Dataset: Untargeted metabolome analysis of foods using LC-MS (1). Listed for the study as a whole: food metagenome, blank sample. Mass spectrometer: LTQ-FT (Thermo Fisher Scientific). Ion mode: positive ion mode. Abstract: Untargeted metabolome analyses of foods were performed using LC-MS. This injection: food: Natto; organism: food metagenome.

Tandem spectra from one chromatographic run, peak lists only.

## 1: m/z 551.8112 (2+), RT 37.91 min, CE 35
314.2079 1489
366.2469 2384
395.3357 2563
444.8710 2539
499.3526 1425
542.7512 1211
737.4783 4431
789.4367 10000
790.4932 495
997.5913 662

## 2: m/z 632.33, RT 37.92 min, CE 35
455.1462 1077
466.1995 732
483.3212 10000
484.2066 3303
501.2079 6079
596.2714 826
597.2380 640
613.3862 845
614.3220 2449
615.4608 638

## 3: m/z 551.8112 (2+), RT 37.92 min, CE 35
314.1136 1970
366.1910 2961
395.4583 3411
444.9736 3755
499.5801 1969
543.0461 1808
737.5054 4380
738.4828 1354
789.4440 10000
790.4737 3760

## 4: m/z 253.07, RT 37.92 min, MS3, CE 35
136.0326 10000
236.0374 8818

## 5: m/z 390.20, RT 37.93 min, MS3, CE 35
199.1228 389
227.1111 3760
345.1915 10000

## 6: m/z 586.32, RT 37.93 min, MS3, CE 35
344.2382 1949
358.1570 3958
455.1700 5981
457.1358 1689
471.1015 1984
473.0000 8916
540.1979 3567
541.3383 1261
558.2878 6602
568.3525 10000

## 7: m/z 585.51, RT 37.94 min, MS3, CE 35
229.0840 1793
427.2650 1898
454.1514 2205
455.3333 2367
472.2123 6011
540.4439 4417
550.3602 2273
557.2609 2830
567.2701 4141
568.3239 10000

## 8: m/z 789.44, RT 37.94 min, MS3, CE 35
325.3367 1365
355.3912 479
406.3581 2045
424.4428 10000
465.2240 1366
593.4213 1020
684.4772 1012
771.5555 1469

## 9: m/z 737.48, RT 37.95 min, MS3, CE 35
325.3620 737
505.5141 593
523.4670 1226
541.4763 2157
620.4208 507
638.4399 1309
650.5608 714
668.4995 548
709.6015 963
719.5327 10000

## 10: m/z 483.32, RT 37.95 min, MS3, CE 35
325.0617 414
342.2400 1611
352.1617 826
370.2356 10000
437.2985 815
438.2862 4014
455.2767 2568
465.2484 1090
466.1570 592

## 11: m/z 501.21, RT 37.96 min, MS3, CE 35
370.0822 889
438.1414 398
455.2592 1154
456.2445 419
465.6993 505
466.3373 792
473.3421 570
483.3217 10000
484.2287 5269

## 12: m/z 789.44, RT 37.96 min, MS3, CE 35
325.2996 1379
406.3052 2864
424.4316 10000
465.2692 632
593.4803 762
684.4586 1175
771.4354 462

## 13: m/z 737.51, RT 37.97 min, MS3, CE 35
325.4562 536
424.4697 721
505.4280 634
523.4532 2231
541.5212 2805
622.2131 497
638.3787 1458
668.4699 508
709.5104 427
719.4961 10000

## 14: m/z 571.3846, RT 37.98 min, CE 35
227.0732 687
246.1631 1788
255.0877 1917
326.1700 2720
345.2370 1167
354.2310 8657
355.2198 1842
397.3173 2327
425.2063 10000
553.3272 736

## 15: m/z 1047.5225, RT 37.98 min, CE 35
539.3344 1875
668.4347 2817
686.3201 4404
763.4874 1544
781.4675 6167
799.4807 8770
805.3904 2031
910.4542 5415
928.4396 10000
1029.4248 7686

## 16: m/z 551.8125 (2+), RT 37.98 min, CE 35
314.1277 1725
366.3239 2145
395.3060 3403
444.8510 2825
499.2720 1260
534.1716 551
542.9852 1313
719.7272 639
737.4996 4434
789.4840 10000

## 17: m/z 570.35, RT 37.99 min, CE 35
217.0796 464
227.1698 477
244.1193 3530
245.1968 412
255.0866 2142
343.3138 522
344.3232 421
354.2751 10000
512.0455 698
552.2947 609

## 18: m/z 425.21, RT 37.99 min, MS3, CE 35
199.0888 332
267.1380 385
312.2038 5112
326.1829 5752
380.3541 616
397.3127 10000

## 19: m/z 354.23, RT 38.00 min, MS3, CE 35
237.1497 597
255.1081 10000
325.9130 455
336.1339 1003

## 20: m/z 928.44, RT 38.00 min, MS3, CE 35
527.0911 759
539.3666 719
599.2832 649
668.2347 1415
686.4359 1193
781.4236 975
797.3749 1130
892.5357 1505
900.2465 869
910.4576 10000

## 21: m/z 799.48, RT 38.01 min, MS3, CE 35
539.5319 959
555.1117 705
635.3071 999
668.2858 1493
670.6592 1127
753.3361 1107
763.4188 1455
764.3533 843
771.6531 681
781.3929 10000

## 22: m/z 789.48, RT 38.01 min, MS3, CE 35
325.3464 982
337.3153 366
355.3391 980
406.3881 2085
424.4371 10000
465.3156 1231
593.4604 1013
666.6176 706
684.3989 1313

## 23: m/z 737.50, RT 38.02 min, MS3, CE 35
325.3322 901
523.4106 2023
541.4294 1065
620.4853 596
622.5285 574
638.4560 1099
650.4472 741
668.4735 698
709.4779 1675
719.6422 10000

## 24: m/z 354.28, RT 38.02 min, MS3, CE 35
227.0352 310
237.2031 361
255.0477 10000
336.2210 883

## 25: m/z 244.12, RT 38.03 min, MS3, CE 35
129.9820 928
147.0334 9839
198.3267 402
226.3554 1316
227.1320 10000

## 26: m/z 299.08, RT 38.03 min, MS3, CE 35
158.0654 307
185.9418 413
212.2133 1008
228.0868 10000
253.5433 346
254.2003 696
281.2020 5151
282.1625 7114

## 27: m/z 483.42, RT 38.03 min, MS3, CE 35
291.4980 1381
325.1767 2766
342.0874 791
352.1690 779
370.1195 10000
437.1841 928
438.2869 5791
455.2795 2888
465.4171 932
466.2768 606

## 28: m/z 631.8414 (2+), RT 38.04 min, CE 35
228.0839 449
299.1250 1875
367.2052 474
384.2495 782
412.1700 1550
614.4818 457
851.5020 10000
852.5305 2271
964.5184 733
1035.5685 803

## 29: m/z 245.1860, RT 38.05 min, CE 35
86.0038 10000
132.0193 2357
199.1192 5713
227.0947 4827

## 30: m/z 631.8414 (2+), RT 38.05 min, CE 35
228.1370 540
299.1165 1960
367.2115 427
384.2371 877
412.2630 1575
483.2452 570
851.5004 10000
852.5394 3621
964.5180 852
1035.5260 855

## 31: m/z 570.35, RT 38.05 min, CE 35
217.2140 332
227.1330 497
244.1886 2019
255.0217 2198
316.2692 472
354.2200 10000
512.0118 447
552.4998 331

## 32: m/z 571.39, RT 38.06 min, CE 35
217.1941 513
246.2024 652
255.0520 1885
316.2461 588
326.1094 1680
345.3066 587
354.1968 10000
355.3239 2142
397.2256 1388
425.1911 5020

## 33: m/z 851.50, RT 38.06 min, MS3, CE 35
455.2833 2886
540.3682 1879
566.2803 1930
568.4064 3213
625.4157 2439
678.5332 2300
696.3583 10000
714.4636 1344
833.4637 5210
834.4106 2393

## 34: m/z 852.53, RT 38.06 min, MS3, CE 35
356.2028 3374
566.1407 3479
569.2375 5327
626.0679 5200
679.3620 3188
696.4123 4326
697.5455 8726
714.4954 2798
715.3551 2571
834.4018 10000

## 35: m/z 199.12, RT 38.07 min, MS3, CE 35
86.0716 10000

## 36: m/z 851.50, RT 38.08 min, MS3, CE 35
455.3557 3228
540.2711 1953
566.2140 1470
568.3453 5083
625.5063 2075
678.3723 3130
696.4299 10000
714.4389 1697
833.4863 8477
834.5680 1876

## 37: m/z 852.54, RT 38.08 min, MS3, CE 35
456.2692 1974
548.0397 1700
568.2831 1632
569.3674 4414
626.3749 2590
679.3795 3645
696.7442 2881
697.4752 10000
834.3825 6162
835.6031 1942

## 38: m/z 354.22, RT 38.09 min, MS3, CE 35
237.1199 465
255.1203 10000
336.2151 1154

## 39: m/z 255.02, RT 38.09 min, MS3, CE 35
156.1116 3271
227.0769 10000

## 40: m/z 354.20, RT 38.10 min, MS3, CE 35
237.1227 493
255.0659 10000
336.1994 1097

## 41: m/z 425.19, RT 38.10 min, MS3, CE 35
226.9866 448
267.2542 387
281.2757 417
312.1600 3188
326.0865 6284
340.1176 305
354.2686 388
380.1525 648
397.3384 10000

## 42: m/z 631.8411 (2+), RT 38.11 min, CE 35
299.2112 1758
367.2346 368
384.2831 770
412.1573 1627
614.4191 480
622.9077 334
851.5046 10000
852.4934 2045
964.5215 878
1035.5834 792

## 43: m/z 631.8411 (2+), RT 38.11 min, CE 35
228.0558 463
299.0984 1931
367.2338 468
384.1964 859
412.1840 1884
623.1636 563
851.5024 10000
852.4968 3352
964.4930 712
1035.5372 930

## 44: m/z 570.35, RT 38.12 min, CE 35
217.0390 385
227.0733 444
244.1612 3662
245.2126 363
255.0786 2288
316.2747 482
343.1852 673
354.1849 10000
511.8932 551
552.3329 501

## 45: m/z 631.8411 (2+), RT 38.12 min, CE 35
228.1081 518
299.0939 1946
384.2360 1000
412.2062 1771
413.2023 486
851.4895 10000
852.5296 5078
853.5488 1138
964.5828 811
1035.5736 841

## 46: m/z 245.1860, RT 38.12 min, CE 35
85.9995 10000
132.0186 1707
199.1342 5410
216.8030 359
227.0490 4658

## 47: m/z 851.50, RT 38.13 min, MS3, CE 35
356.1864 1771
455.3622 3171
568.3578 3528
625.6518 1320
678.4435 2871
696.3868 10000
714.3940 1248
815.5385 1644
833.4280 6411
834.4427 1664

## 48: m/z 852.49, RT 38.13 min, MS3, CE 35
455.2117 2507
567.3942 1603
568.4210 2266
678.4612 1935
679.4661 2451
696.4581 10000
697.4493 4612
833.5198 4414
834.5015 2761
835.6226 2167

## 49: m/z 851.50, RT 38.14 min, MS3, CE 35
455.3514 3582
566.3205 2515
568.3326 3799
607.3145 1514
625.4457 1528
678.4396 2443
696.4022 10000
815.4638 1818
833.4571 6401
834.5743 3069

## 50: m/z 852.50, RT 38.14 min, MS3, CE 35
248.9835 2622
455.3326 2949
541.4991 2849
565.6686 2661
679.3985 2893
696.2682 6421
697.4549 10000
833.6519 3215
834.4683 7866
835.4019 2527

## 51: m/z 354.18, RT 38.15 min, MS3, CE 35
237.0736 398
255.0496 10000
325.9859 355
336.1736 1152

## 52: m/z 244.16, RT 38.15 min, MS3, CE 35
129.9870 1531
147.0202 10000
199.1269 356
226.1031 792
227.1251 8589

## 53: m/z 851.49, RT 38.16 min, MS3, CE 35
356.3437 1493
455.3220 2820
540.4448 1348
566.3576 2195
568.3350 3811
678.4783 3420
696.4690 10000
815.4991 1370
833.4315 6855
834.4699 3545

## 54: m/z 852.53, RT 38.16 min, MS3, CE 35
455.2294 2834
566.2748 2188
568.4825 2600
569.4153 3076
678.5871 1997
679.4337 3264
696.4265 5288
697.4082 10000
834.5377 7944
835.5378 4607

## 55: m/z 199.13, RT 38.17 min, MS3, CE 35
85.9515 10000
170.6902 1338
181.0901 320

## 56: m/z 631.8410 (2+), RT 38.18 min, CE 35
299.1422 1986
384.2678 757
412.2175 1677
614.6411 560
623.2039 591
851.4634 10000
852.4978 3569
964.6425 917
1035.6179 632
1036.5953 371

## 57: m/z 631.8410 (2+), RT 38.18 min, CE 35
299.1725 2089
384.1910 1159
412.1922 2303
413.2208 587
623.7348 691
851.4913 10000
852.4814 5176
853.5848 1473
964.4966 855
1035.5596 668

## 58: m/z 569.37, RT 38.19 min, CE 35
227.0957 349
244.1007 10000
343.2901 1591
511.2986 517
550.2883 547

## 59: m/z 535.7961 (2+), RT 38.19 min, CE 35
217.1563 1329
427.8182 510
526.7546 484
755.4787 580
854.5457 10000
855.5196 508

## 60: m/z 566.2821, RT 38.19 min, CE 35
249.1506 335
318.0724 322
362.2894 344
419.1459 364
447.1293 3428
548.2903 10000

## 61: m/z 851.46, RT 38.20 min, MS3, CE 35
455.3315 2996
540.4270 1146
566.2728 1450
568.2645 3647
625.3461 1589
678.3494 1831
696.4147 10000
815.5242 1560
833.4807 4666
834.5280 2363

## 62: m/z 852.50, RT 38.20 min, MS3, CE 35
456.3666 2773
626.3746 3496
678.4582 3113
679.4407 4504
696.3695 4949
697.4700 10000
816.4230 4451
833.5162 3555
834.4892 6392
835.5240 2961

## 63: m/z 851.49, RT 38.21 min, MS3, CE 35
455.2729 3440
540.3904 1769
566.3517 1720
568.3345 3604
625.4887 1324
678.4620 3523
696.3502 10000
815.5406 2051
833.3968 7964
834.4002 2749

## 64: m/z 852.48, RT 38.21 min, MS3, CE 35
455.2011 3501
566.0722 2233
568.3373 4316
678.3930 2426
679.3901 3667
696.3875 10000
697.3704 7476
833.4095 5239
834.4889 7383
835.5334 1893

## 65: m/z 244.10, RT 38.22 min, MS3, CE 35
130.0070 860
146.9478 10000
226.1083 1176
227.0389 8252

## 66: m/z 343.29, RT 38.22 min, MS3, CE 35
129.8464 1151
146.9789 1228
197.1021 2952
244.1035 10000
244.7822 359
326.2055 994

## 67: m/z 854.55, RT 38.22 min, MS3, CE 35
458.3422 1323
738.5587 494
755.4525 3748
826.5327 10000
837.5821 748

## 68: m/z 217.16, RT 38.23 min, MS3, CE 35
69.9406 2435
116.1188 762
144.0909 557
153.1934 875
199.0903 10000

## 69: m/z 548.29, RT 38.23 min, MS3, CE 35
204.8691 702
213.1333 5332
230.9790 2620
273.0032 1182
318.1038 1364
326.2101 1025
344.2460 10000
447.2341 1124
513.3132 1189
530.3927 5493

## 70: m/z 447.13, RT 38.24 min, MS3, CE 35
243.1719 4319
260.9978 1675
279.2493 675
318.1343 2996
334.2177 2401
384.0634 2937
401.1348 709
402.2058 952
419.1904 10000
429.2097 3704

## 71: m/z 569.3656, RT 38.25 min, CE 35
227.1313 352
244.1175 10000
343.1914 1890
511.5192 631

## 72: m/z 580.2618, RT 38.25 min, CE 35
302.0887 1556
403.2471 1877
415.1985 939
421.3008 1593
431.2139 4041
433.2849 1114
449.2034 10000
467.2947 818
534.3838 871
562.2457 2361

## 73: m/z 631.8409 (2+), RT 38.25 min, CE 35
299.1154 2261
384.2370 901
412.2484 2047
413.1681 762
614.7659 698
851.4506 10000
852.5135 7036
853.5152 1755
964.5125 989
1035.5172 685

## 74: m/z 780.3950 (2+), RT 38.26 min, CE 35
542.8377 2600
599.9368 2230
649.3664 2468
715.0683 2563
763.2244 1797
872.5518 1049
1084.5941 10000
1085.6304 1697
1198.6406 3416
1199.6509 874

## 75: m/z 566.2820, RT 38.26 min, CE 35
249.0456 306
447.2570 3452
548.3041 10000

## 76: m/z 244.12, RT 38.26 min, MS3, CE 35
129.9321 1133
146.9019 10000
226.0211 870
227.0440 9644

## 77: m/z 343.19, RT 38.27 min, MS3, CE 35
129.9676 772
147.0231 2056
169.1093 449
174.8082 364
197.0858 2227
244.1777 10000
325.2329 825
326.3433 418

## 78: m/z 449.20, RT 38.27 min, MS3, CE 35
173.0418 816
259.1092 2195
277.2141 1643
302.0721 5947
320.3204 2123
385.2081 3987
403.1834 4807
413.2093 1954
421.2865 4434
431.1511 10000

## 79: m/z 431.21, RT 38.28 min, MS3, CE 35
187.0565 587
231.0585 1020
259.1495 3318
302.3450 795
320.2062 1406
330.2542 602
385.1731 3257
385.9019 2173
403.2751 10000
413.2344 1166

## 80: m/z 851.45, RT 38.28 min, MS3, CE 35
455.2820 4431
540.1885 1742
566.3431 2566
568.2327 5205
585.3837 1807
625.3926 1969
696.4384 9731
815.5356 2235
833.4970 10000
834.5350 2090

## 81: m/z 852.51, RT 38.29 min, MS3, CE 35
455.2610 2235
569.2224 4102
626.4142 2272
678.3619 2238
679.4270 3682
696.4376 7944
697.4329 10000
816.4713 3184
834.5217 8013
835.5563 2246

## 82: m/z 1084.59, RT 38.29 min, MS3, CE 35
759.6163 1057
855.0801 726
855.6992 1259
872.6238 10000
953.5499 600
954.6105 474
969.4395 902
971.5610 1642
1066.6653 3420
1067.7369 3005

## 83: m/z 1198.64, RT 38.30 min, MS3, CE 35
759.5686 2040
872.6804 8774
873.7322 674
970.6595 3430
987.5568 10000
1068.6523 1445
1085.0477 727
1085.6639 868
1180.6151 3069
1181.4822 7734

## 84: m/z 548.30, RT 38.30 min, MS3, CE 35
205.1215 936
213.1144 4497
231.0912 3833
273.1804 1870
318.1537 1906
326.2501 1460
344.2540 10000
447.0240 827
513.3344 1166
530.3329 4778

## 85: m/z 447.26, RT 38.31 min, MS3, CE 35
205.0590 723
243.1888 2455
261.0912 1562
273.2029 546
318.1752 2090
334.2612 2429
384.2971 1289
402.3502 1353
419.2480 10000
429.3036 2252

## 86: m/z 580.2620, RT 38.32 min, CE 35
302.1763 1385
403.2084 1992
415.1917 898
421.2015 1788
431.2462 4097
433.2313 1357
449.1968 10000
467.2742 1232
534.3888 909
562.2320 2472

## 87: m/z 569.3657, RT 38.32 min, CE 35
227.0358 383
244.1200 10000
343.2138 1775
511.3066 637
511.9753 318

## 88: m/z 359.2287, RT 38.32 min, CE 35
211.0998 491
228.0976 10000
246.0718 1335
324.0596 747
341.3224 2140
342.2711 3511

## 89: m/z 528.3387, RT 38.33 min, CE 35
203.1407 10000
213.0401 726
281.2509 409
298.2360 334
316.1862 5371
326.1005 1908
423.3209 986
510.3007 911

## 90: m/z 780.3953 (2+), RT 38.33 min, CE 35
476.1380 1228
542.8758 2277
599.9719 2808
649.4944 3225
706.3185 1215
715.3166 2229
763.6494 1254
1084.6495 10000
1085.6753 1514
1198.6995 4478

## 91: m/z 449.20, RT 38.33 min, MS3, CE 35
186.9647 1848
259.0653 2108
277.2262 1978
302.1300 7207
320.1737 2639
385.1499 5630
403.1638 6470
413.0951 2559
421.1845 5742
431.2424 10000

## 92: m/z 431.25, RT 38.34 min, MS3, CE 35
187.3390 421
231.1353 1425
259.1539 2659
302.0349 595
320.2036 1672
359.2878 452
385.1798 3088
386.3342 1182
403.2057 10000
413.0991 2556

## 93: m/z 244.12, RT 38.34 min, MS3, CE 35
130.0417 1416
146.9628 9233
226.1852 1317
227.1510 10000

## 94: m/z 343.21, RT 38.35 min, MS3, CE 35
95.2206 314
130.0158 387
146.9080 1403
168.8982 641
197.1841 2771
244.2195 10000
326.2013 645

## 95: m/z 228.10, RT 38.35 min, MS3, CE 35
85.9735 10000
200.0688 4385
211.0867 5835

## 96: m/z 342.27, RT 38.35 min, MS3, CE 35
229.0382 656
295.5537 376
296.2361 10000
313.9883 916
323.9916 8789
325.0179 820

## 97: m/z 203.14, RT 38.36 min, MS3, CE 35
69.9565 10000
115.9957 612
185.0600 6143

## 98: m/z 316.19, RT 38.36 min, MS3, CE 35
183.1709 1940
203.1446 5498
211.0439 10000
229.1215 824
298.2520 5410

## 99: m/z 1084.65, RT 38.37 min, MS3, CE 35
741.5293 510
759.6047 1866
855.2867 1608
872.5811 10000
911.4791 475
953.4924 2338
971.6013 1812
1022.1499 1060
1066.7410 1335
1067.6404 2944

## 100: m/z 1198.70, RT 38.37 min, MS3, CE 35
692.5706 894
764.4514 489
872.2979 5112
970.5411 4116
987.5925 7925
1085.4646 1509
1164.6515 898
1167.1685 1115
1180.4080 2615
1181.7023 10000

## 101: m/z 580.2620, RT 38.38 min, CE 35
302.0838 1838
403.2487 2026
421.2736 1338
431.1516 4082
433.2407 1202
449.2108 10000
464.3426 958
467.2728 1128
534.3624 818
562.4045 1953

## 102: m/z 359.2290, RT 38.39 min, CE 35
211.1366 638
228.0196 10000
246.1877 1338
296.1913 405
324.0746 810
341.2784 2581
342.1660 3750

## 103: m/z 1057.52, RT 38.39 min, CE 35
770.3768 2588
834.3295 2517
835.4100 2993
851.4475 4919
852.4904 7422
869.4531 9878
922.3914 2515
923.5195 5723
940.4236 10000
1039.4819 5977

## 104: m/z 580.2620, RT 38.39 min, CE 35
302.0541 1526
403.1837 1971
421.2659 1158
431.1761 4080
433.3160 1063
449.1874 10000
450.2247 2129
467.1823 883
534.2365 865
562.2741 2281

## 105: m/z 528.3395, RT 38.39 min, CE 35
203.1006 10000
213.0909 460
281.2044 346
300.2629 418
316.2377 5732
326.1963 1968
397.2153 465
423.3684 438
510.3054 1333
519.0928 586

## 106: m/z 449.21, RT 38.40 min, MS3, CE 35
186.9369 1162
258.9253 1771
277.1932 3240
302.1607 8013
320.1721 2123
385.1629 5967
403.1941 6777
413.1877 2002
421.0940 6113
431.1990 10000

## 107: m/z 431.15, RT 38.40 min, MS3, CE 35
231.1884 1293
259.0854 3418
283.9524 366
302.2847 1285
320.2924 892
385.1619 4023
386.0322 1353
403.1127 10000
413.1764 2881
414.1593 381

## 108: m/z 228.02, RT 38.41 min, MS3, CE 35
85.8929 10000
200.1503 3926
211.0797 5781

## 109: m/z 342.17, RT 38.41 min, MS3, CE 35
296.1757 10000
297.2030 401
314.1550 1351
324.0175 7168
325.1534 1211

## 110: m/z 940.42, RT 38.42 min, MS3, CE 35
643.3838 1846
724.5383 1810
727.4797 2058
825.3954 1697
839.5128 10000
896.4371 8442
905.5352 5195
906.3517 2527
922.5345 9980
923.5246 9072

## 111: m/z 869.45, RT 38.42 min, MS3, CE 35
608.4841 1488
635.3360 1068
722.2240 874
768.4213 2910
824.9357 938
825.6182 1841
834.5543 2778
835.3717 1580
851.4561 10000
852.4664 8320

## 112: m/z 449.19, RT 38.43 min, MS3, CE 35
259.0345 2600
277.2301 2537
284.0586 1842
302.1567 7246
320.1366 2124
385.3202 4822
403.1361 5029
413.0292 1765
421.2183 5972
431.1969 10000

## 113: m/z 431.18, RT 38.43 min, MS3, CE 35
187.1180 433
231.0539 1827
241.0817 917
259.0578 4026
320.1585 1030
385.1856 3794
386.1039 987
403.3062 10000
413.1426 3540
414.2549 348

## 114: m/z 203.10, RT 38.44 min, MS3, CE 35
69.8844 9766
115.9610 1455
145.2435 361
157.0011 736
185.0577 10000

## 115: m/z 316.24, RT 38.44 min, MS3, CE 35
183.0645 2179
203.1227 3877
211.1203 10000
239.2444 327
279.4117 390
298.2347 6748

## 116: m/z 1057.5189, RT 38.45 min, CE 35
484.3176 2373
834.4263 3176
835.4010 3940
851.4153 5923
852.3945 8901
869.4124 8989
922.4053 3735
923.5117 5049
940.4449 10000
1039.5237 5259

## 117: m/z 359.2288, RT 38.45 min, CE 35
200.1632 415
211.0433 539
228.0375 10000
246.1147 1138
324.0457 657
341.3526 2389
342.1318 3311

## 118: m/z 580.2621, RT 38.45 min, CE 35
302.0899 1244
403.1945 1844
415.2189 925
421.2047 1375
431.1825 4326
433.2360 864
449.2224 10000
450.2745 1986
562.2769 2317
563.2495 859
